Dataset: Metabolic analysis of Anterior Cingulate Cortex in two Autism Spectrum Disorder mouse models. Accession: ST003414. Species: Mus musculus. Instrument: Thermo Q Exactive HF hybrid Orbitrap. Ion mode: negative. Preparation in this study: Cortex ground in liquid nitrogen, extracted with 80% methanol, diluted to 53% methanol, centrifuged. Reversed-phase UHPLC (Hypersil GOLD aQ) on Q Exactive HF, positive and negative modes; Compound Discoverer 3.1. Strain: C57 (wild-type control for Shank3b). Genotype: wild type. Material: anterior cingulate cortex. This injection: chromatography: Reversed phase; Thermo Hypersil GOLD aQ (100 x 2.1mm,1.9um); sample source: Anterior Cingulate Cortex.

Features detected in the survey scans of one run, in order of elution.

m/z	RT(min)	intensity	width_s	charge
418.0020	1.20	8.1e5	4	-
295.0019	1.20	7.9e5	4	-
116.9730	1.20	5.7e5	6	-
241.9611	1.20	5.6e5	4	-
298.0246	1.20	5.0e5	6	-
170.9029	1.20	4.8e5	4	-
302.9835	1.20	4.5e5	4	-
220.9303	1.20	4.3e5	4	-
301.0098	1.20	4.2e5	4	-
105.0197	1.20	3.9e5	4	-
305.0698	1.20	3.9e5	4	-
195.0514	1.20	3.4e5	4	-
101.0248	1.20	3.2e5	6	-
214.0495	1.20	2.9e5	4	-
154.0127	1.20	2.9e5	6	-
132.9469	1.20	2.6e5	5	-
422.9124	1.20	2.4e5	4	-
125.0052	1.20	2.4e5	4	-
118.9699	1.20	2.3e5	4	-
146.0809	1.20	2.2e5	8	-
132.0599	1.20	1.7e5	5	-
113.0361	1.20	1.5e5	5	-
433.9763	1.22	8.6e5	5	-
445.0547	1.22	8.0e5	5	-
606.0767	1.22	7.7e5	4	-
288.9757	1.22	7.0e5	4	-
218.9952	1.22	6.9e5	4	-
125.0073	1.22	6.5e5	4	-
225.0624	1.22	6.3e5	5	-
245.0439	1.22	5.9e5	4	-
199.9376	1.22	5.4e5	4	-
124.9920	1.22	5.0e5	4	-
314.0981	1.22	4.6e5	4	-
161.9945	1.22	3.7e5	4	-
300.0823	1.22	3.5e5	4	-
346.9733	1.22	2.5e5	4	-
220.9924	1.22	2.4e5	4	-
106.9813	1.22	1.9e5	4	-
124.0324	1.23	1.1e6	5	-
115.0213	1.23	1.1e6	3	-
230.0398	1.23	8.6e5	4	-
265.0213	1.23	8.4e5	4	-
272.0871	1.23	6.7e5	4	-
329.0881	1.23	6.6e5	4	-
265.0485	1.23	6.4e5	4	-
251.0327	1.23	6.0e5	4	-
224.9588	1.23	5.9e5	4	-
123.9843	1.23	5.3e5	5	-
280.9955	1.23	4.4e5	5	-
352.0538	1.23	3.4e5	4	-
455.0304	1.23	3.4e5	4	-
256.0922	1.23	3.2e5	5	-
270.1079	1.23	2.8e5	4	-
267.0078	1.23	2.7e5	7	-
281.0230	1.23	2.6e5	5	-
427.9926	1.23	2.3e5	4	-
127.9970	1.23	2.3e5	14	-
146.0589	1.23	2.2e5	7	-
125.0361	1.23	2.2e5	6	-
330.0721	1.23	2.1e5	4	-
300.9682	1.23	1.9e5	6	-
295.9957	1.23	1.5e5	5	-
374.0626	1.23	1.4e5	4	-
216.0497	1.25	1.1e6	4	-
271.1040	1.25	8.9e5	6	-
170.0441	1.25	7.9e5	9	-
200.0337	1.25	6.7e5	6	-
286.1030	1.25	5.2e5	4	-
148.9807	1.25	4.3e5	4	-
309.0692	1.25	3.7e5	5	-
213.0500	1.25	3.3e5	6	-
279.0166	1.25	3.1e5	6	-
186.0180	1.25	2.7e5	7	-
288.0145	1.25	2.6e5	6	-
202.0130	1.25	2.3e5	5	-
253.9934	1.25	2.0e5	4	-
229.0261	1.25	2.0e5	696	-
288.0615	1.25	1.9e5	4	-
328.9435	1.25	1.8e5	4	-
390.1032	1.25	1.8e5	4	-
157.0123	1.26	6.9e5	6	-
219.0110	1.26	6.1e5	4	-
186.0391	1.26	6.1e5	6	-
253.0313	1.26	5.5e5	5	-
294.0298	1.26	4.9e5	7	-
158.0077	1.26	4.7e5	5	-
181.0725	1.26	4.6e5	6	-
246.0392	1.26	4.5e5	4	-
204.9658	1.26	4.3e5	5	-
216.0288	1.26	4.2e5	5	-
230.0445	1.26	3.7e5	4	-
232.0236	1.26	3.3e5	4	-
325.0431	1.26	3.3e5	6	-
298.9326	1.26	3.0e5	8	-
303.9886	1.26	2.9e5	5	-
407.0465	1.26	2.7e5	4	-
385.9916	1.26	2.7e5	5	-
262.0012	1.26	2.0e5	6	-
189.0002	1.26	2.0e5	4	-
401.9660	1.26	2.0e5	4	-
483.9694	1.26	2.0e5	4	-
167.0444	1.26	1.9e5	5	-
505.0240	1.26	1.8e5	4	-
220.1198	1.26	1.7e5	4	-
191.9954	1.26	1.6e5	6	-
278.0188	1.26	1.3e5	5	-
396.9098	1.26	1.3e5	12	-
370.0175	1.26	1.1e5	4	-
351.0088	1.28	5.2e5	5	-
448.9862	1.28	3.8e5	4	-
335.0348	1.28	3.8e5	4	-
433.0122	1.28	3.7e5	4	-
366.9827	1.28	3.6e5	4	-
151.0618	1.28	2.7e5	6	-
139.9852	1.28	1.9e5	4	-
266.0630	1.28	1.4e5	4	-
310.1154	1.29	7.9e5	7	1
188.0214	1.29	3.0e5	4	-
422.0576	1.29	2.6e5	4	-
247.0637	1.29	2.2e5	5	-
141.0101	1.29	1.9e5	7	-
203.9953	1.29	1.9e5	4	-
113.0249	1.29	1.1e5	12	-
198.0501	1.31	9.7e5	5	-
365.1176	1.31	8.4e5	4	-
561.0723	1.31	7.6e5	4	-
397.0656	1.31	7.5e5	4	-
241.0926	1.31	7.4e5	4	-
250.0218	1.31	7.1e5	5	-
577.0465	1.31	6.9e5	4	-
495.0433	1.31	6.6e5	4	-
265.9958	1.31	5.3e5	5	-
376.0724	1.31	5.2e5	6	-
545.0985	1.31	4.9e5	4	-
659.0499	1.31	4.4e5	4	-
255.1083	1.31	3.9e5	6	-
225.1001	1.31	3.2e5	7	-
287.0772	1.31	2.4e5	4	-
199.0455	1.31	2.1e5	4	-
271.0822	1.31	2.0e5	6	-
593.0200	1.31	2.0e5	4	-
328.0066	1.31	1.9e5	4	-
332.0252	1.31	1.8e5	6	-
491.9825	1.31	1.6e5	5	-
476.0079	1.31	1.5e5	5	-
337.0545	1.31	1.4e5	4	-
378.0303	1.31	1.3e5	4	-
490.0240	1.32	1.1e6	6	1
247.0015	1.32	1.0e6	6	-
267.1082	1.32	1.0e6	3	-
154.0628	1.32	8.6e5	7	-
505.9979	1.32	8.4e5	6	-
239.1157	1.32	7.4e5	6	-
423.9947	1.32	6.5e5	6	-
326.0172	1.32	6.3e5	6	-
474.0501	1.32	6.1e5	6	1
246.0036	1.32	5.7e5	6	-
214.0243	1.32	5.6e5	5	-
256.0236	1.32	5.0e5	4	-
226.0704	1.32	4.5e5	3	-
588.0013	1.32	4.3e5	6	-
572.0271	1.32	3.9e5	6	-
244.9747	1.32	3.8e5	9	-
426.9821	1.32	3.6e5	5	-
204.9796	1.32	3.5e5	6	-
152.0447	1.32	3.2e5	5	-
643.0755	1.32	3.2e5	4	-
521.9719	1.32	2.9e5	5	-
351.1531	1.32	2.9e5	4	-
329.0046	1.32	2.7e5	5	-
347.9990	1.32	2.7e5	6	-
344.9786	1.32	2.4e5	5	-
291.0079	1.32	2.4e5	10	-
442.9560	1.32	2.3e5	5	-
168.0187	1.32	2.1e5	5	-
685.9788	1.32	2.0e5	6	-
404.9995	1.32	2.0e5	6	-
425.9844	1.32	1.9e5	5	-
343.9812	1.32	1.9e5	5	-
247.9999	1.32	1.7e5	4	-
556.0529	1.32	1.7e5	5	-
394.0046	1.32	1.6e5	4	-
458.0760	1.32	1.5e5	6	-
441.9584	1.32	1.5e5	4	-
584.9810	1.32	1.5e5	8	-
507.9961	1.32	1.4e5	5	-
203.9817	1.32	1.4e5	4	-
654.0300	1.32	1.3e5	6	-
157.0283	1.32	1.3e5	5	-
280.1044	1.32	1.3e5	6	-
411.0073	1.32	1.3e5	5	-
234.0479	1.32	1.3e5	5	-
296.0272	1.32	1.3e5	4	-
430.0024	1.32	1.2e5	6	-
487.0037	1.32	1.1e5	6	-
523.9649	1.32	1.0e5	4	-
605.9736	1.32	1.0e5	4	-
524.9592	1.32	1.0e5	4	-
427.9801	1.32	9.8e4	4	-
212.0338	1.34	7.7e5	4	-
